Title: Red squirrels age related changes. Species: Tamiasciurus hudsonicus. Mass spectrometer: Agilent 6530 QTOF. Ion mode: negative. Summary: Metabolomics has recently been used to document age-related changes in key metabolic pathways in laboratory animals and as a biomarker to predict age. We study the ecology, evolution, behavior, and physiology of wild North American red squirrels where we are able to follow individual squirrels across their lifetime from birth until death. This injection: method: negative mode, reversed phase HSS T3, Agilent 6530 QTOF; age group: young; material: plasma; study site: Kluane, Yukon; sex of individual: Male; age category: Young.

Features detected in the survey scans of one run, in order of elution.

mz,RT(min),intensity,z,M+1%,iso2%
643.370,17.56,1.7e3,-,-,-
361.163,17.57,2.9e3,-,-,-
287.612,17.57,1.9e3,-,-,-
329.154,17.58,2.3e3,1,27,-
479.249,17.58,2.2e3,1,27,-
388.270,17.60,6.5e3,1,27,-
671.293,17.61,1.8e3,1,46,-
441.212,17.62,3.2e3,1,27,-
412.088,17.62,2.8e3,1,29,55
239.165,17.62,2.5e3,-,-,-
397.154,17.62,1.7e3,-,-,-
355.211,17.63,5.8e3,1,18,-
323.199,17.63,4.4e3,1,21,40
469.226,17.64,3.2e3,1,39,-
345.183,17.64,2.4e3,1,23,41
373.202,17.65,1.7e3,1,27,27
264.982,17.66,4.9e3,1,22,65
390.177,17.67,2.2e3,-,-,-
498.289,17.68,5.3e3,1,32,-
417.213,17.68,2.2e3,1,30,17
541.333,17.68,2.1e3,-,-,-
465.264,17.68,1.9e3,1,29,-
259.193,17.68,1.8e3,-,-,-
463.234,17.69,6.4e3,1,29,-
259.190,17.69,2.0e3,-,-,-
511.257,17.70,1.1e4,1,33,-
263.070,17.70,5.0e3,1,20,-
263.072,17.70,4.8e3,1,21,-
163.897,17.70,1.8e3,-,-,-
271.835,17.70,1.7e3,-,-,-
513.271,17.72,3.3e3,-,-,-
219.848,17.72,1.8e3,-,-,-
205.839,17.73,4.4e3,-,-,-
240.160,17.73,2.6e3,1,17,-
507.226,17.75,2.0e3,1,33,-
309.172,17.77,3.7e3,1,18,-
269.839,17.79,1.8e3,-,-,-
207.836,17.80,4.2e3,-,-,-
201.149,17.80,2.5e3,-,-,-
215.869,17.81,2.3e3,-,-,-
257.819,17.82,2.5e3,-,-,-
351.217,17.82,2.1e3,-,-,-
293.176,17.83,5.8e3,1,24,-
243.160,17.83,3.3e3,-,-,-
265.145,17.83,2.5e3,-,-,-
525.271,17.84,7.9e3,1,35,-
265.143,17.84,2.8e3,-,-,-
335.221,17.84,1.7e3,1,31,-
514.284,17.85,1.2e4,1,33,13
493.248,17.85,7.4e3,1,34,-
325.201,17.85,3.3e3,1,30,-
333.206,17.85,2.1e3,1,25,-
527.277,17.85,3.2e3,1,38,45
559.288,17.86,2.7e3,-,-,-
653.353,17.88,9.2e3,1,35,14
590.318,17.88,3.2e3,1,34,-
495.260,17.90,9.1e3,1,38,20
329.233,17.90,4.4e3,1,18,21
413.218,17.90,2.9e3,1,24,-
415.228,17.90,2.0e3,1,29,-
306.077,17.91,2.5e3,-,-,-
301.121,17.93,2.4e3,1,20,-
594.305,17.93,2.3e3,1,41,-
559.220,17.94,4.8e3,1,35,-
233.121,17.95,4.7e3,1,15,-
511.261,17.95,4.0e3,-,-,-
342.210,17.96,2.7e3,1,34,-
403.248,17.96,2.7e3,1,35,-
627.374,17.98,7.4e3,1,45,13
527.286,18.01,7.4e3,1,32,-
415.200,18.01,1.9e3,-,-,-
531.309,18.03,2.6e3,1,38,36
253.145,18.04,2.5e3,1,15,-
427.202,18.06,2.1e3,1,27,23
350.104,18.07,4.1e3,1,25,-
594.303,18.08,1.9e3,-,-,-
673.307,18.10,9.4e3,1,39,-
498.289,18.10,4.9e3,1,35,13
525.341,18.10,2.5e3,-,-,-
564.339,18.12,1.0e4,1,28,9
259.191,18.12,3.4e3,1,17,-
242.948,18.12,1.8e3,-,-,-
243.160,18.13,1.1e4,1,16,-
575.318,18.13,2.6e3,1,39,-
257.175,18.14,7.7e3,1,17,-
327.217,18.14,4.1e3,1,18,-
349.202,18.14,2.0e3,-,-,-
513.271,18.15,5.5e3,1,38,-
344.154,18.15,2.6e3,-,-,-
329.232,18.17,2.5e3,1,19,-
496.271,18.17,2.1e3,-,-,-
497.274,18.17,1.7e3,-,-,-
215.869,18.18,2.2e3,-,-,-
639.373,18.19,1.7e3,1,43,-
201.149,18.20,2.2e3,-,-,-
233.121,18.21,5.5e3,1,14,-
530.279,18.22,3.0e3,-,-,-
495.260,18.22,2.7e3,-,-,-
635.343,18.23,4.3e3,1,41,-
102.956,18.23,1.9e3,-,-,-
